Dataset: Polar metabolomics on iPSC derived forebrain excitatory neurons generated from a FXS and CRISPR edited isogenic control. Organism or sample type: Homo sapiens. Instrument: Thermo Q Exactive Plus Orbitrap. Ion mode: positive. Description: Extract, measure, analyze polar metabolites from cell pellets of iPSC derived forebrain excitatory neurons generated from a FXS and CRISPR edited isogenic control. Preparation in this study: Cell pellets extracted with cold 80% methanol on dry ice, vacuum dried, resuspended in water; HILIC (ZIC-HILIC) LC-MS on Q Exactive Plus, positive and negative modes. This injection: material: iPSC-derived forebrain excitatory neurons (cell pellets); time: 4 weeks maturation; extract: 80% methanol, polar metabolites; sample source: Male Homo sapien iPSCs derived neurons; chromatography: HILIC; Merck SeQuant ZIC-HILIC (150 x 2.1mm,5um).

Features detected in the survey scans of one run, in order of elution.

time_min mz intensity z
9.23 107.061 5.8e4 -
9.25 296.097 2.4e5 -
9.25 439.073 1.2e5 -
9.25 214.099 8.6e4 -
9.25 473.138 7.6e4 -
9.25 628.127 7.4e4 -
9.25 297.132 6.9e4 -
9.25 106.053 5.6e4 -
9.25 156.981 4.9e4 -
9.25 459.047 3.8e4 -
9.27 423.079 3.0e5 -
9.27 608.089 2.5e5 -
9.27 112.051 1.5e5 -
9.27 213.040 1.1e5 -
9.27 405.009 8.8e4 -
9.27 286.021 7.6e4 -
9.27 455.076 6.8e4 -
9.27 120.091 5.8e4 -
9.27 253.023 5.5e4 -
9.27 308.003 3.8e4 -
9.30 216.014 4.7e5 -
9.30 227.125 4.2e5 -
9.30 445.060 2.0e5 -
9.30 245.113 2.0e5 -
9.30 138.055 1.9e5 -
9.30 115.063 1.4e5 -
9.30 90.055 1.2e5 -
9.30 290.020 1.0e5 -
9.30 124.041 9.7e4 -
9.30 343.164 9.0e4 -
9.30 182.085 8.7e4 -
9.30 325.154 6.8e4 -
9.30 315.143 6.6e4 -
9.30 273.006 5.4e4 -
9.30 262.058 5.1e4 -
9.30 168.077 5.1e4 -
9.30 423.130 5.1e4 -
9.32 136.048 2.7e5 -
9.32 234.025 2.6e5 -
9.32 91.030 1.2e5 -
